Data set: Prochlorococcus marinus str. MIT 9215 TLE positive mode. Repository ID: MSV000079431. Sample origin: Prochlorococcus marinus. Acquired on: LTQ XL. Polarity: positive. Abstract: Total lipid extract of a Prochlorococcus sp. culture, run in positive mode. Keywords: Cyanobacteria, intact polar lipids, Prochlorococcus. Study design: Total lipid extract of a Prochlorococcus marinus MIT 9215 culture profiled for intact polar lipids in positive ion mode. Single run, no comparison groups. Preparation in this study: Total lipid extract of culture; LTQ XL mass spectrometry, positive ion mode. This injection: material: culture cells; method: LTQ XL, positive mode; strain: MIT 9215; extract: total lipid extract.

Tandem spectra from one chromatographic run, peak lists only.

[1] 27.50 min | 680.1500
| Ion m/z | Abund % |
| :-: | :-: |
| 369.3935 | 9 |
| 595.4271 | 8 |
| 618.5455 | 8 |
| 623.4861 | 8 |
| 652.4327 | 8 |
| 660.4308 | 8 |
| 661.3911 | 100 |
| 662.4072 | 28 |
| 663.3363 | 13 |
| 678.5872 | 16 |

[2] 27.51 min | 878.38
| Ion m/z | Abund % |
| :-: | :-: |
| 285.1783 | 92 |
| 309.2071 | 68 |
| 517.4716 | 68 |
| 518.5334 | 67 |
| 519.5774 | 61 |
| 535.3556 | 81 |
| 536.4964 | 100 |
| 537.3727 | 60 |
| 577.5176 | 82 |
| 859.5776 | 33 |

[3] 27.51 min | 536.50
| Ion m/z | Abund % |
| :-: | :-: |
| 311.1630 | 15 |
| 317.6958 | 6 |
| 406.4371 | 7 |
| 443.4229 | 24 |
| 445.4172 | 5 |
| 462.6897 | 5 |
| 500.5387 | 5 |
| 517.4280 | 100 |
| 518.4693 | 92 |
| 519.5918 | 18 |

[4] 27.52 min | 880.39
| Ion m/z | Abund % |
| :-: | :-: |
| 285.2230 | 100 |
| 309.2490 | 33 |
| 311.2230 | 30 |
| 519.3901 | 38 |
| 520.4510 | 21 |
| 537.3155 | 67 |
| 538.3804 | 23 |
| 539.2499 | 27 |
| 629.3732 | 72 |
| 655.4755 | 33 |

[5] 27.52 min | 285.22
| Ion m/z | Abund % |
| :-: | :-: |
| 80.9349 | 14 |
| 94.9963 | 49 |
| 97.0900 | 14 |
| 109.0718 | 49 |
| 111.0718 | 8 |
| 123.0059 | 29 |
| 137.1040 | 22 |
| 211.0840 | 26 |
| 229.2288 | 100 |
| 266.1078 | 15 |

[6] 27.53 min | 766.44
| Ion m/z | Abund % |
| :-: | :-: |
| 291.2656 | 12 |
| 309.1096 | 4 |
| 335.1526 | 6 |
| 353.1964 | 4 |
| 397.1633 | 3 |
| 623.3254 | 3 |
| 661.2822 | 4 |
| 705.3658 | 5 |
| 749.3240 | 100 |
| 750.3823 | 23 |

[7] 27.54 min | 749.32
| Ion m/z | Abund % |
| :-: | :-: |
| 255.0059 | 21 |
| 291.2475 | 100 |
| 309.0662 | 23 |
| 335.2491 | 47 |
| 343.2487 | 18 |
| 353.1489 | 17 |
| 397.0429 | 19 |
| 617.2681 | 25 |
| 661.2623 | 17 |
| 705.2966 | 57 |

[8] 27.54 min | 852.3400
| Ion m/z | Abund % |
| :-: | :-: |
| 283.2111 | 76 |
| 285.2468 | 81 |
| 492.4281 | 37 |
| 493.5079 | 33 |
| 509.4789 | 58 |
| 510.5609 | 71 |
| 511.2513 | 29 |
| 551.5544 | 22 |
| 577.5134 | 24 |
| 583.3888 | 100 |

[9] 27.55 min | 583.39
| Ion m/z | Abund % |
| :-: | :-: |
| 207.1722 | 18 |
| 259.0424 | 9 |
| 269.2505 | 8 |
| 270.9758 | 64 |
| 287.0302 | 7 |
| 301.1080 | 18 |
| 326.8743 | 14 |
| 329.1288 | 100 |
| 330.1688 | 20 |
| 528.0154 | 11 |

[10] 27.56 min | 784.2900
| Ion m/z | Abund % |
| :-: | :-: |
| 285.2560 | 75 |
| 286.2472 | 16 |
| 311.2799 | 32 |
| 313.2639 | 46 |
| 511.2897 | 100 |
| 512.3000 | 32 |
| 521.4832 | 23 |
| 522.5153 | 20 |
| 523.5052 | 82 |
| 539.2993 | 39 |

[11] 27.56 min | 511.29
| Ion m/z | Abund % |
| :-: | :-: |
| 191.0396 | 14 |
| 211.0933 | 49 |
| 212.1734 | 13 |
| 229.2283 | 42 |
| 230.2075 | 7 |
| 265.0742 | 12 |
| 285.2933 | 100 |
| 286.1577 | 21 |
| 327.3542 | 11 |
| 475.2756 | 7 |

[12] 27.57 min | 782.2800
| Ion m/z | Abund % |
| :-: | :-: |
| 285.2122 | 88 |
| 286.2570 | 26 |
| 311.3206 | 32 |
| 511.2761 | 100 |
| 512.3777 | 39 |
| 520.4819 | 26 |
| 521.5627 | 44 |
| 537.3194 | 26 |
| 763.3171 | 35 |
| 764.4036 | 38 |

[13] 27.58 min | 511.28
| Ion m/z | Abund % |
| :-: | :-: |
| 191.1236 | 17 |
| 192.0020 | 7 |
| 211.0335 | 61 |
| 212.0419 | 17 |
| 229.2637 | 48 |
| 230.2432 | 7 |
| 265.1053 | 14 |
| 285.3142 | 100 |
| 286.2856 | 27 |
| 327.3252 | 11 |

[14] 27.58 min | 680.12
| Ion m/z | Abund % |
| :-: | :-: |
| 381.1310 | 8 |
| 409.0297 | 7 |
| 620.5359 | 12 |
| 623.2565 | 8 |
| 635.4156 | 7 |
| 644.4373 | 7 |
| 660.7483 | 24 |
| 661.3976 | 100 |
| 662.3646 | 15 |
| 663.4739 | 20 |

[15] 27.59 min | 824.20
| Ion m/z | Abund % |
| :-: | :-: |
| 555.2726 | 100 |
| 556.3478 | 17 |
| 581.3303 | 7 |
| 595.3207 | 20 |
| 596.3186 | 7 |
| 597.3638 | 8 |
| 647.6125 | 15 |
| 804.7783 | 8 |
| 805.5494 | 9 |
| 807.0340 | 12 |

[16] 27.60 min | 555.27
| Ion m/z | Abund % |
| :-: | :-: |
| 198.9039 | 32 |
| 213.0238 | 6 |
| 228.9447 | 18 |
| 252.9142 | 6 |
| 270.9789 | 62 |
| 273.1684 | 10 |
| 287.0533 | 15 |
| 289.0990 | 25 |
| 327.0565 | 18 |
| 329.0781 | 100 |

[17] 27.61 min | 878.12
| Ion m/z | Abund % |
| :-: | :-: |
| 283.2902 | 24 |
| 309.2962 | 36 |
| 517.4643 | 81 |
| 518.4815 | 51 |
| 535.3903 | 97 |
| 536.4232 | 62 |
| 577.4984 | 100 |
| 578.5558 | 30 |
| 603.5480 | 29 |
| 627.4680 | 25 |

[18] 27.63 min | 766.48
| Ion m/z | Abund % |
| :-: | :-: |
| 291.1850 | 10 |
| 309.1899 | 3 |
| 335.1855 | 6 |
| 353.1480 | 4 |
| 397.1542 | 4 |
| 441.3148 | 3 |
| 661.3558 | 5 |
| 705.3895 | 5 |
| 749.4024 | 100 |
| 750.4434 | 24 |

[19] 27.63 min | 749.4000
| Ion m/z | Abund % |
| :-: | :-: |
| 247.2592 | 30 |
| 265.2250 | 24 |
| 291.3081 | 100 |
| 317.2929 | 15 |
| 335.2235 | 43 |
| 353.2114 | 18 |
| 617.2194 | 18 |
| 623.2935 | 44 |
| 661.3497 | 21 |
| 705.4202 | 47 |

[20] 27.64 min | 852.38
| Ion m/z | Abund % |
| :-: | :-: |
| 283.2034 | 21 |
| 285.2736 | 42 |
| 492.4042 | 18 |
| 510.1904 | 37 |
| 511.1381 | 20 |
| 551.5385 | 24 |
| 577.5225 | 22 |
| 583.3339 | 100 |
| 584.3423 | 19 |
| 597.3589 | 20 |

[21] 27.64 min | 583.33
| Ion m/z | Abund % |
| :-: | :-: |
| 198.9884 | 21 |
| 228.8683 | 11 |
| 271.0428 | 100 |
| 271.8095 | 8 |
| 287.0789 | 11 |
| 289.0368 | 27 |
| 301.2259 | 5 |
| 327.0461 | 6 |
| 328.9848 | 72 |
| 527.6561 | 10 |

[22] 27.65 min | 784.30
| Ion m/z | Abund % |
| :-: | :-: |
| 285.2123 | 68 |
| 286.2905 | 21 |
| 311.3283 | 18 |
| 313.3383 | 51 |
| 511.2809 | 100 |
| 512.2885 | 37 |
| 522.5079 | 23 |
| 523.5142 | 92 |
| 538.3798 | 14 |
| 539.3261 | 47 |

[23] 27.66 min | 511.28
| Ion m/z | Abund % |
| :-: | :-: |
| 190.9073 | 20 |
| 211.0341 | 60 |
| 212.1453 | 10 |
| 229.1568 | 32 |
| 230.1923 | 17 |
| 265.1848 | 13 |
| 266.0554 | 6 |
| 285.2514 | 100 |
| 286.3128 | 42 |
| 327.2887 | 14 |

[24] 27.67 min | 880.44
| Ion m/z | Abund % |
| :-: | :-: |
| 285.2065 | 94 |
| 286.2219 | 27 |
| 309.2357 | 26 |
| 311.3282 | 50 |
| 521.5547 | 32 |
| 537.1561 | 35 |
| 538.4072 | 51 |
| 539.2960 | 35 |
| 629.4037 | 100 |
| 655.4571 | 44 |

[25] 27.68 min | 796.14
| Ion m/z | Abund % |
| :-: | :-: |
| 495.4495 | 25 |
| 523.3112 | 27 |
| 535.4276 | 25 |
| 551.3847 | 23 |
| 610.3456 | 26 |
| 618.5656 | 33 |
| 749.2850 | 48 |
| 776.7809 | 100 |
| 777.7437 | 72 |
| 778.6786 | 51 |

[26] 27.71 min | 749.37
| Ion m/z | Abund % |
| :-: | :-: |
| 291.2982 | 100 |
| 309.1688 | 19 |
| 317.2177 | 17 |
| 335.3229 | 22 |
| 343.1500 | 25 |
| 353.1147 | 29 |
| 485.2750 | 16 |
| 623.4329 | 16 |
| 661.3431 | 27 |
| 705.4527 | 53 |

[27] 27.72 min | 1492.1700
| Ion m/z | Abund % |
| :-: | :-: |
| 1253.0765 | 27 |
| 1360.1061 | 28 |
| 1452.3107 | 100 |
| 1461.4423 | 24 |
| 1462.7852 | 39 |
| 1464.0854 | 33 |
| 1468.8540 | 15 |
| 1472.8895 | 28 |
| 1474.0591 | 19 |
| 1490.1537 | 39 |

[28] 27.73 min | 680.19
| Ion m/z | Abund % |
| :-: | :-: |
| 517.6981 | 8 |
| 618.6188 | 10 |
| 621.5612 | 9 |
| 622.4232 | 8 |
| 623.2413 | 9 |
| 646.7243 | 10 |
| 660.7499 | 20 |
| 661.4077 | 100 |
| 662.3731 | 32 |
| 663.3188 | 14 |

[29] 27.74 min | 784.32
| Ion m/z | Abund % |
| :-: | :-: |
| 285.2063 | 71 |
| 286.2949 | 18 |
| 311.2838 | 16 |
| 313.3482 | 58 |
| 511.2388 | 95 |
| 512.2306 | 35 |
| 522.5334 | 25 |
| 523.5139 | 100 |
| 538.5299 | 20 |
| 539.3572 | 34 |

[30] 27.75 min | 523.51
| Ion m/z | Abund % |
| :-: | :-: |
| 193.1178 | 7 |
| 211.0671 | 100 |
| 237.2054 | 32 |
| 238.7390 | 22 |
| 285.3492 | 31 |
| 286.2238 | 2 |
| 293.2941 | 3 |
| 465.2632 | 6 |
| 466.6856 | 14 |

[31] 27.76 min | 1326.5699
| Ion m/z | Abund % |
| :-: | :-: |
| 1130.8492 | 41 |
| 1192.8672 | 43 |
| 1260.8821 | 71 |
| 1271.3654 | 84 |
| 1284.1371 | 42 |
| 1294.7141 | 53 |
| 1296.3427 | 100 |
| 1298.2590 | 55 |
| 1306.3644 | 87 |
| 1307.3739 | 62 |

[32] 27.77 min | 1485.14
| Ion m/z | Abund % |
| :-: | :-: |
| 1425.5802 | 33 |
| 1426.9203 | 91 |
| 1436.4973 | 32 |
| 1441.6686 | 40 |
| 1449.0636 | 59 |
| 1450.5275 | 36 |
| 1452.7817 | 100 |
| 1454.5975 | 45 |
| 1464.9346 | 30 |
| 1465.9775 | 73 |

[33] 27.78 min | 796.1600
| Ion m/z | Abund % |
| :-: | :-: |
| 521.4217 | 28 |
| 523.6088 | 78 |
| 551.4292 | 44 |
| 555.4074 | 24 |
| 613.2195 | 44 |
| 759.2598 | 25 |
| 763.1075 | 23 |
| 776.5789 | 47 |
| 777.3608 | 73 |
| 778.8886 | 100 |

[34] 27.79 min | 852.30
| Ion m/z | Abund % |
| :-: | :-: |
| 551.5749 | 18 |
| 577.6450 | 30 |
| 583.3073 | 100 |
| 584.3151 | 12 |
| 595.3808 | 8 |
| 597.3552 | 22 |
| 627.3093 | 11 |
| 629.4349 | 24 |
| 832.7176 | 7 |
| 834.0250 | 7 |

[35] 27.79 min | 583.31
| Ion m/z | Abund % |
| :-: | :-: |
| 271.0560 | 75 |
| 287.0524 | 12 |
| 288.9243 | 15 |
| 291.2007 | 7 |
| 301.2236 | 20 |
| 302.1218 | 3 |
| 327.2609 | 13 |
| 329.1182 | 100 |
| 330.0126 | 11 |
| 331.0945 | 15 |

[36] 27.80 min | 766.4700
| Ion m/z | Abund % |
| :-: | :-: |
| 291.2448 | 10 |
| 309.0975 | 4 |
| 335.1425 | 4 |
| 353.2017 | 3 |
| 397.2138 | 4 |
| 623.3040 | 3 |
| 661.3481 | 3 |
| 705.3553 | 3 |
| 749.3666 | 100 |
| 750.4024 | 24 |

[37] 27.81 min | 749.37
| Ion m/z | Abund % |
| :-: | :-: |
| 247.1539 | 23 |
| 265.0892 | 20 |
| 291.3282 | 100 |
| 309.1464 | 29 |
| 335.2306 | 27 |
| 353.2008 | 21 |
| 396.9904 | 21 |
| 623.3288 | 28 |
| 661.3765 | 38 |
| 705.4039 | 55 |

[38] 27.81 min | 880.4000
| Ion m/z | Abund % |
| :-: | :-: |
| 285.2716 | 67 |
| 309.2968 | 23 |
| 311.2791 | 18 |
| 519.4510 | 21 |
| 537.3961 | 23 |
| 538.3390 | 36 |
| 577.4976 | 21 |
| 579.6163 | 33 |
| 629.4202 | 100 |
| 655.3474 | 43 |

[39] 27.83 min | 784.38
| Ion m/z | Abund % |
| :-: | :-: |
| 285.2220 | 53 |
| 286.2786 | 12 |
| 311.2076 | 10 |
| 313.2495 | 56 |
| 511.2943 | 82 |
| 512.3656 | 25 |
| 522.4832 | 13 |
| 523.4944 | 100 |
| 539.2466 | 35 |
| 540.5189 | 13 |

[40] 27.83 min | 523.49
| Ion m/z | Abund % |
| :-: | :-: |
| 149.0692 | 3 |
| 163.0944 | 5 |
| 164.0985 | 8 |
| 211.0557 | 100 |
| 219.2211 | 7 |
| 237.1226 | 13 |
| 239.2934 | 53 |
| 257.1258 | 9 |
| 286.2172 | 19 |
| 295.2282 | 25 |

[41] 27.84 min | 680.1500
| Ion m/z | Abund % |
| :-: | :-: |
| 517.4697 | 12 |
| 585.1383 | 9 |
| 595.6531 | 10 |
| 605.3598 | 7 |
| 619.2964 | 9 |
| 623.2211 | 12 |
| 660.7842 | 31 |
| 661.4221 | 100 |
| 662.3282 | 36 |
| 663.4345 | 16 |

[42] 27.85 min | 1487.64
| Ion m/z | Abund % |
| :-: | :-: |
| 1335.3292 | 27 |
| 1349.9076 | 38 |
| 1423.7985 | 42 |
| 1426.5621 | 55 |
| 1427.6267 | 82 |
| 1450.9733 | 65 |
| 1457.9174 | 100 |
| 1462.4781 | 100 |
| 1466.8907 | 25 |
| 1468.8912 | 36 |

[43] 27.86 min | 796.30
| Ion m/z | Abund % |
| :-: | :-: |
| 495.2425 | 76 |
| 523.3390 | 45 |
| 549.3511 | 53 |
| 551.3635 | 100 |
| 610.3355 | 59 |
| 619.6256 | 83 |
| 749.6515 | 63 |
| 776.8581 | 48 |
| 777.5605 | 61 |
| 778.9212 | 89 |

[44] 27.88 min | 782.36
| Ion m/z | Abund % |
| :-: | :-: |
| 285.2251 | 94 |
| 286.2642 | 41 |
| 511.3159 | 100 |
| 512.2758 | 69 |
| 520.4568 | 45 |
| 521.5167 | 28 |
| 536.3445 | 24 |
| 555.3636 | 38 |
| 746.3946 | 30 |
| 764.4185 | 37 |

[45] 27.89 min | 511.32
| Ion m/z | Abund % |
| :-: | :-: |
| 190.7697 | 4 |
| 211.1903 | 34 |
| 212.1725 | 7 |
| 229.1559 | 23 |
| 265.1768 | 4 |
| 285.3141 | 100 |
| 286.2105 | 34 |
| 327.1212 | 17 |
| 493.3813 | 7 |
| 494.4209 | 5 |

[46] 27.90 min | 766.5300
| Ion m/z | Abund % |
| :-: | :-: |
| 265.2244 | 4 |
| 291.2437 | 11 |
| 309.2278 | 4 |
| 335.2231 | 5 |
| 353.2553 | 3 |
| 397.2681 | 3 |
| 661.3428 | 3 |
| 705.3555 | 4 |
| 749.3115 | 100 |
| 750.3854 | 25 |

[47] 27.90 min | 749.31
| Ion m/z | Abund % |
| :-: | :-: |
| 234.9178 | 18 |
| 247.1621 | 24 |
| 265.1064 | 32 |
| 291.2043 | 100 |
| 299.1188 | 24 |
| 317.1624 | 21 |
| 335.1805 | 35 |
| 623.4743 | 27 |
| 661.5117 | 17 |
| 705.2016 | 58 |

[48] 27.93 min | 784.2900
| Ion m/z | Abund % |
| :-: | :-: |
| 285.2333 | 78 |
| 286.3008 | 22 |
| 311.2737 | 21 |
| 313.2326 | 59 |
| 511.2228 | 100 |
| 512.2772 | 38 |
| 522.4639 | 21 |
| 523.5739 | 94 |
| 537.3642 | 19 |
| 539.3474 | 36 |

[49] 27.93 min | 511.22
| Ion m/z | Abund % |
| :-: | :-: |
| 191.0306 | 15 |
| 211.1401 | 42 |
| 212.1132 | 12 |
| 229.2205 | 43 |
| 230.2740 | 8 |
| 264.8721 | 18 |
| 285.2308 | 100 |
| 286.2316 | 17 |
| 327.1967 | 8 |
| 369.2115 | 5 |

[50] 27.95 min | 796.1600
| Ion m/z | Abund % |
| :-: | :-: |
| 523.6423 | 86 |
| 549.6656 | 34 |
| 551.4892 | 72 |
| 738.2093 | 35 |
| 759.6807 | 33 |
| 776.6195 | 90 |
| 777.4708 | 100 |
| 778.5322 | 56 |
| 779.3462 | 99 |
| 785.9556 | 41 |

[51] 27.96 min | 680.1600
| Ion m/z | Abund % |
| :-: | :-: |
| 467.5236 | 9 |
| 506.8652 | 9 |
| 593.5756 | 9 |
| 619.3702 | 8 |
| 623.4366 | 21 |
| 643.2407 | 8 |
| 660.8027 | 30 |
| 661.4154 | 100 |
| 662.3772 | 34 |
| 663.2943 | 7 |

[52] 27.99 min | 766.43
| Ion m/z | Abund % |
| :-: | :-: |
| 247.2538 | 2 |
| 265.1367 | 3 |
| 291.2019 | 11 |
| 309.1939 | 3 |
| 335.1742 | 4 |
| 353.1174 | 4 |
| 623.2501 | 4 |
| 705.3517 | 4 |
| 749.3456 | 100 |
| 750.4472 | 15 |

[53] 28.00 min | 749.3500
| Ion m/z | Abund % |
| :-: | :-: |
| 265.0381 | 16 |
| 279.1994 | 16 |
| 291.3272 | 100 |
| 299.2239 | 23 |
| 309.0789 | 18 |
| 317.1642 | 18 |
| 335.1905 | 56 |
| 623.3262 | 28 |
| 661.4604 | 31 |
| 705.3970 | 49 |

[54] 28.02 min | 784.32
| Ion m/z | Abund % |
| :-: | :-: |
| 285.2180 | 70 |
| 286.2723 | 13 |
| 311.2532 | 14 |
| 312.3642 | 11 |
| 313.2792 | 66 |
| 511.2747 | 92 |
| 512.3142 | 28 |
| 522.7789 | 24 |
| 523.5214 | 100 |
| 539.2724 | 50 |

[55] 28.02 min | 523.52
| Ion m/z | Abund % |
| :-: | :-: |
| 150.8091 | 5 |
| 165.0386 | 15 |
| 193.1930 | 17 |
| 211.1857 | 100 |
| 236.9006 | 8 |
| 238.2573 | 17 |
| 239.1434 | 48 |
| 286.2226 | 23 |
| 292.9922 | 17 |
| 311.2427 | 21 |

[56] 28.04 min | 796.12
| Ion m/z | Abund % |
| :-: | :-: |
| 495.5653 | 32 |
| 521.5185 | 52 |
| 523.4134 | 50 |
| 525.3815 | 31 |
| 549.7200 | 34 |
| 551.4053 | 33 |
| 735.6880 | 45 |
| 776.6457 | 54 |
| 777.4110 | 100 |
| 778.5620 | 44 |

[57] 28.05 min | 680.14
| Ion m/z | Abund % |
| :-: | :-: |
| 489.4060 | 8 |
| 507.2258 | 6 |
| 593.3846 | 6 |
| 599.3719 | 6 |
| 618.7886 | 8 |
| 623.3942 | 12 |
| 648.2239 | 6 |
| 660.5895 | 13 |
| 661.3939 | 100 |
| 662.4080 | 37 |

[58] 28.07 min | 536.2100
| Ion m/z | Abund % |
| :-: | :-: |
| 251.1864 | 4 |
| 281.0627 | 69 |
| 285.3018 | 5 |
| 298.7485 | 8 |
| 503.0887 | 46 |
| 517.2015 | 3 |
| 518.9291 | 100 |

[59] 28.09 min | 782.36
| Ion m/z | Abund % |
| :-: | :-: |
| 285.2268 | 100 |
| 286.2383 | 64 |
| 511.2970 | 95 |
| 512.3304 | 99 |
| 520.4716 | 48 |
| 535.2372 | 31 |
| 536.3315 | 29 |
| 555.1884 | 72 |
| 763.4061 | 37 |
| 764.4877 | 58 |

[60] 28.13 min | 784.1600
| Ion m/z | Abund % |
| :-: | :-: |
| 285.2212 | 78 |
| 311.2914 | 31 |
| 313.2726 | 38 |
| 511.2717 | 100 |
| 512.2725 | 22 |
| 521.5594 | 29 |
| 522.7029 | 23 |
| 523.5276 | 68 |
| 537.2809 | 25 |
| 539.2762 | 34 |

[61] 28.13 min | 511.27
| Ion m/z | Abund % |
| :-: | :-: |
| 191.1007 | 16 |
| 211.1055 | 57 |
| 211.9349 | 4 |
| 229.2411 | 49 |
| 265.0535 | 11 |
| 285.2135 | 100 |
| 327.2024 | 14 |
| 328.2086 | 5 |
| 475.4894 | 4 |
| 493.5705 | 4 |

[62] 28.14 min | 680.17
| Ion m/z | Abund % |
| :-: | :-: |
| 467.4401 | 14 |
| 507.3173 | 9 |
| 593.4518 | 9 |
| 619.1555 | 11 |
| 622.5317 | 12 |
| 623.4118 | 13 |
| 643.2658 | 17 |
| 661.2831 | 100 |
| 662.3511 | 35 |
| 663.3867 | 17 |

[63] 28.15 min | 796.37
| Ion m/z | Abund % |
| :-: | :-: |
| 495.6501 | 37 |
| 521.6453 | 47 |
| 523.6678 | 59 |
| 551.0979 | 63 |
| 555.1707 | 35 |
| 736.8217 | 44 |
| 763.9750 | 30 |
| 772.1185 | 32 |
| 777.4577 | 63 |
| 778.4166 | 100 |

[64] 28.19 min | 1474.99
| Ion m/z | Abund % |
| :-: | :-: |
| 1031.8363 | 42 |
| 1427.7521 | 87 |
| 1437.1180 | 39 |
| 1438.9149 | 53 |
| 1440.9532 | 43 |
| 1447.4750 | 100 |
| 1455.0885 | 60 |
| 1456.0162 | 64 |
| 1457.2810 | 45 |
| 1458.3666 | 52 |

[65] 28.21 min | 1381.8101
| Ion m/z | Abund % |
| :-: | :-: |
| 1068.6865 | 32 |
| 1113.5239 | 67 |
| 1320.4214 | 100 |
| 1335.5278 | 69 |
| 1345.6952 | 40 |
| 1347.3701 | 34 |
| 1349.6990 | 33 |
| 1355.1455 | 30 |
| 1357.3273 | 48 |
| 1362.6790 | 74 |

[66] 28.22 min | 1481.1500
| Ion m/z | Abund % |
| :-: | :-: |
| 1386.6530 | 67 |
| 1406.5167 | 79 |
| 1446.7086 | 57 |
| 1448.2874 | 61 |
| 1452.6088 | 100 |
| 1453.6586 | 67 |
| 1454.5948 | 77 |
| 1455.7286 | 76 |
| 1461.2433 | 68 |
| 1462.4594 | 94 |

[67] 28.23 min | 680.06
| Ion m/z | Abund % |
| :-: | :-: |
| 467.5143 | 32 |
| 593.5458 | 8 |
| 605.3056 | 8 |
| 622.6959 | 15 |
| 623.5725 | 9 |
| 643.2820 | 13 |
| 660.8022 | 27 |
| 661.4412 | 100 |
| 662.4504 | 35 |
| 663.4995 | 10 |

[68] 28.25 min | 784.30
| Ion m/z | Abund % |
| :-: | :-: |
| 285.2212 | 58 |
| 286.3289 | 20 |
| 311.2485 | 20 |
| 313.3657 | 57 |
| 511.2709 | 86 |
| 512.3006 | 41 |
| 522.4690 | 28 |
| 523.4996 | 100 |
| 538.4124 | 16 |
| 539.3000 | 38 |

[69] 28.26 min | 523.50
| Ion m/z | Abund % |
| :-: | :-: |
| 149.0817 | 10 |
| 211.1258 | 100 |
| 220.1096 | 18 |
| 237.1731 | 14 |
| 238.7830 | 43 |
| 285.2371 | 32 |
| 286.3207 | 53 |
| 338.2834 | 10 |
| 423.3717 | 23 |
| 496.4032 | 24 |

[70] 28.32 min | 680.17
| Ion m/z | Abund % |
| :-: | :-: |
| 467.3841 | 20 |
| 507.2265 | 8 |
| 593.5060 | 8 |
| 621.3818 | 8 |
| 623.4185 | 14 |
| 643.1415 | 8 |
| 644.3948 | 8 |
| 660.7635 | 15 |
| 661.4532 | 100 |
| 662.4370 | 26 |

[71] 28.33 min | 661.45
| Ion m/z | Abund % |
| :-: | :-: |
| 291.3134 | 19 |
| 326.3458 | 19 |
| 452.5334 | 27 |
| 489.2512 | 26 |
| 549.2842 | 62 |
| 605.4311 | 100 |
| 606.5317 | 33 |
| 617.4532 | 19 |
| 643.4190 | 25 |
| 644.4932 | 24 |

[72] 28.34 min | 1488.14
| Ion m/z | Abund % |
| :-: | :-: |
| 1400.3168 | 85 |
| 1420.7942 | 33 |
| 1439.1564 | 36 |
| 1440.6952 | 78 |
| 1443.7950 | 34 |
| 1451.6882 | 97 |
| 1456.1198 | 63 |
| 1457.7872 | 88 |
| 1461.7162 | 100 |
| 1468.9738 | 31 |

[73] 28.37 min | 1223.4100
| Ion m/z | Abund % |
| :-: | :-: |
| 889.9692 | 25 |
| 977.9211 | 28 |
| 990.0710 | 37 |
| 1089.9370 | 100 |
| 1091.1938 | 32 |
| 1186.2777 | 23 |
| 1189.6578 | 19 |
| 1190.6206 | 26 |
| 1204.0282 | 18 |
| 1206.6304 | 19 |

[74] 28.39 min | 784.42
| Ion m/z | Abund % |
| :-: | :-: |
| 285.2353 | 71 |
| 286.3135 | 24 |
| 313.3890 | 55 |
| 511.2509 | 100 |
| 512.2927 | 54 |
| 522.6528 | 41 |
| 523.5059 | 87 |
| 538.3582 | 22 |
| 539.3300 | 43 |
| 540.5720 | 23 |

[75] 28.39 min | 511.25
| Ion m/z | Abund % |
| :-: | :-: |
| 190.9186 | 6 |
| 209.0425 | 6 |
| 211.1454 | 41 |
| 211.9903 | 8 |
| 229.2260 | 49 |
| 265.1266 | 8 |
| 285.2759 | 100 |
| 286.2354 | 27 |
| 476.5258 | 4 |
| 493.3911 | 11 |

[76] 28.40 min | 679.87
| Ion m/z | Abund % |
| :-: | :-: |
| 313.3746 | 7 |
| 467.3148 | 49 |
| 542.1811 | 7 |
| 543.1588 | 7 |
| 618.0260 | 8 |
| 619.1829 | 7 |
| 643.3060 | 12 |
| 660.2032 | 13 |
| 661.4102 | 100 |
| 662.4543 | 26 |

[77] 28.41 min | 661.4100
| Ion m/z | Abund % |
| :-: | :-: |
| 326.3257 | 18 |
| 435.4377 | 20 |
| 442.0629 | 22 |
| 452.4752 | 62 |
| 549.4319 | 31 |
| 562.3302 | 29 |
| 605.3754 | 100 |
| 624.9667 | 15 |
| 643.4689 | 100 |
| 644.5847 | 15 |

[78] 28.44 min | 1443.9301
| Ion m/z | Abund % |
| :-: | :-: |
| 1237.8608 | 37 |
| 1303.9510 | 37 |
| 1377.6805 | 100 |
| 1385.3755 | 37 |
| 1406.7788 | 46 |
| 1407.4393 | 37 |
| 1423.7827 | 53 |
| 1424.7694 | 38 |
| 1425.6860 | 48 |
| 1426.8412 | 38 |

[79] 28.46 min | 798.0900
| Ion m/z | Abund % |
| :-: | :-: |
| 523.5202 | 52 |
| 537.6141 | 14 |
| 551.4914 | 29 |
| 737.5668 | 17 |
| 751.4857 | 11 |
| 778.6088 | 23 |
| 779.4171 | 27 |
| 780.4841 | 11 |
| 787.8345 | 14 |
| 796.5872 | 100 |

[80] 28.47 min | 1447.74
| Ion m/z | Abund % |
| :-: | :-: |
| 1341.3291 | 83 |
| 1374.3313 | 100 |
| 1385.3582 | 35 |
| 1395.4340 | 41 |
| 1406.0894 | 47 |
| 1408.6033 | 62 |
| 1414.0050 | 38 |
| 1415.1184 | 75 |
| 1415.8065 | 44 |
| 1419.9082 | 72 |

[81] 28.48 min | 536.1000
| Ion m/z | Abund % |
| :-: | :-: |
| 281.0549 | 70 |
| 298.8815 | 7 |
| 340.9609 | 2 |
| 502.9939 | 48 |
| 517.3746 | 3 |
| 518.8877 | 100 |

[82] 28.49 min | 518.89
| Ion m/z | Abund % |
| :-: | :-: |
| 221.1144 | 2 |
| 281.1205 | 100 |
| 298.8359 | 11 |
| 415.2208 | 4 |
| 503.0401 | 47 |

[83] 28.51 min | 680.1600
| Ion m/z | Abund % |
| :-: | :-: |
| 435.4598 | 8 |
| 467.4217 | 32 |
| 468.4169 | 11 |
| 593.5029 | 9 |
| 623.1782 | 8 |
| 643.3784 | 11 |
| 660.8937 | 20 |
| 661.5573 | 100 |
| 662.5108 | 30 |
| 663.4376 | 8 |

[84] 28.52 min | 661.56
| Ion m/z | Abund % |
| :-: | :-: |
| 337.3181 | 17 |
| 435.3755 | 15 |
| 436.4086 | 27 |
| 452.4548 | 41 |
| 562.5994 | 22 |
| 563.3484 | 12 |
| 605.3804 | 41 |
| 606.4077 | 10 |
| 643.4590 | 100 |
| 644.3923 | 10 |

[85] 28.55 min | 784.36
| Ion m/z | Abund % |
| :-: | :-: |
| 285.2283 | 100 |
| 286.2261 | 49 |
| 312.2301 | 36 |
| 313.2539 | 39 |
| 511.2481 | 98 |
| 512.3194 | 83 |
| 522.6122 | 60 |
| 523.5184 | 71 |
| 539.3220 | 32 |
| 555.3129 | 38 |

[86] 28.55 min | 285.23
| Ion m/z | Abund % |
| :-: | :-: |
| 94.9142 | 76 |
| 97.0057 | 42 |
| 109.0636 | 100 |
| 110.9128 | 39 |
| 123.0586 | 36 |
| 137.0469 | 56 |
| 211.0449 | 47 |
| 212.2417 | 23 |
| 229.1544 | 85 |
| 230.0221 | 25 |

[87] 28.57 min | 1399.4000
| Ion m/z | Abund % |
| :-: | :-: |
| 1326.3872 | 45 |
| 1358.1469 | 71 |
| 1360.8606 | 39 |
| 1362.8799 | 57 |
| 1365.2570 | 100 |
| 1366.9602 | 30 |
| 1368.0581 | 61 |
| 1374.9084 | 44 |
| 1379.3160 | 39 |
| 1381.6189 | 72 |

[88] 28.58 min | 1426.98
| Ion m/z | Abund % |
| :-: | :-: |
| 1184.7699 | 90 |
| 1360.7926 | 81 |
| 1379.6718 | 76 |
| 1380.5251 | 100 |
| 1385.6746 | 54 |
| 1389.8085 | 69 |
| 1392.9888 | 83 |
| 1403.4310 | 54 |
| 1407.8492 | 67 |
| 1408.6970 | 81 |

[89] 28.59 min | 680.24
| Ion m/z | Abund % |
| :-: | :-: |
| 435.4676 | 9 |
| 467.3958 | 12 |
| 468.4340 | 16 |
| 623.2885 | 7 |
| 624.4305 | 6 |
| 643.3099 | 7 |
| 644.3961 | 11 |
| 661.4832 | 100 |
| 662.5214 | 49 |
| 663.5210 | 7 |

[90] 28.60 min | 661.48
| Ion m/z | Abund % |
| :-: | :-: |
| 210.1684 | 21 |
| 326.3369 | 28 |
| 336.2585 | 31 |
| 436.3877 | 29 |
| 452.3835 | 73 |
| 549.0363 | 25 |
| 562.4347 | 37 |
| 605.3719 | 55 |
| 643.4416 | 100 |
| 644.4960 | 27 |

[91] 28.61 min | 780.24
| Ion m/z | Abund % |
| :-: | :-: |
| 285.2096 | 44 |
| 309.2721 | 13 |
| 511.2748 | 77 |
| 519.4857 | 28 |
| 535.4167 | 24 |
| 719.2052 | 19 |
| 738.3995 | 10 |
| 760.8313 | 26 |
| 761.5021 | 100 |
| 762.4911 | 40 |

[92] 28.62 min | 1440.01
| Ion m/z | Abund % |
| :-: | :-: |
| 1338.5951 | 58 |
| 1359.1947 | 44 |
| 1369.2518 | 76 |
| 1384.8984 | 69 |
| 1389.1279 | 62 |
| 1391.5055 | 50 |
| 1398.6831 | 68 |
| 1405.3988 | 48 |
| 1410.4839 | 100 |
| 1421.7362 | 86 |

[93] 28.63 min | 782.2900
| Ion m/z | Abund % |
| :-: | :-: |
| 285.2304 | 84 |
| 286.2403 | 52 |
| 511.2055 | 81 |
| 512.2869 | 100 |
| 520.3895 | 42 |
| 536.3013 | 22 |
| 555.2324 | 33 |
| 746.6057 | 17 |
| 763.6440 | 23 |
| 764.4965 | 20 |

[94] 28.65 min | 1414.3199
| Ion m/z | Abund % |
| :-: | :-: |
| 1280.7582 | 56 |
| 1315.3984 | 38 |
| 1354.5986 | 79 |
| 1376.9462 | 97 |
| 1379.7012 | 100 |
| 1381.4125 | 42 |
| 1388.9025 | 31 |
| 1391.3588 | 52 |
| 1394.1166 | 59 |
| 1395.9191 | 42 |

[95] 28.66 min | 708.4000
| Ion m/z | Abund % |
| :-: | :-: |
| 495.3456 | 5 |
| 496.4319 | 16 |
| 533.5079 | 4 |
| 537.3472 | 9 |
| 607.3409 | 14 |
| 663.3860 | 100 |
| 672.5748 | 3 |
| 689.1849 | 3 |
| 690.3826 | 4 |
| 691.2162 | 5 |

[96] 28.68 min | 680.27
| Ion m/z | Abund % |
| :-: | :-: |
| 336.1587 | 5 |
| 435.4794 | 10 |
| 467.4924 | 13 |
| 468.4209 | 15 |
| 621.5759 | 5 |
| 623.3664 | 5 |
| 643.5144 | 6 |
| 661.4808 | 100 |
| 662.4842 | 39 |
| 663.3507 | 9 |

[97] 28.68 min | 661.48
| Ion m/z | Abund % |
| :-: | :-: |
| 326.3922 | 39 |
| 337.2427 | 31 |
| 435.4059 | 44 |
| 436.4515 | 60 |
| 452.4706 | 81 |
| 453.3317 | 16 |
| 562.4507 | 72 |
| 605.3139 | 64 |
| 643.5360 | 100 |
| 644.6199 | 51 |

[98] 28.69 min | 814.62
| Ion m/z | Abund % |
| :-: | :-: |
| 313.2958 | 33 |
| 314.3833 | 49 |
| 539.2883 | 24 |
| 540.4551 | 40 |
| 552.5670 | 69 |
| 585.5288 | 31 |
| 587.6058 | 48 |
| 589.4948 | 100 |
| 796.8342 | 32 |
| 797.6991 | 25 |

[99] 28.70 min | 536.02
| Ion m/z | Abund % |
| :-: | :-: |
| 281.0032 | 75 |
| 297.0732 | 2 |
| 298.8325 | 8 |
| 415.0120 | 3 |
| 502.9825 | 52 |
| 517.2272 | 3 |
| 518.9185 | 100 |

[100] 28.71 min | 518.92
| Ion m/z | Abund % |
| :-: | :-: |
| 221.0353 | 2 |
| 281.1231 | 100 |
| 298.8458 | 12 |
| 415.1735 | 4 |
| 502.9859 | 51 |
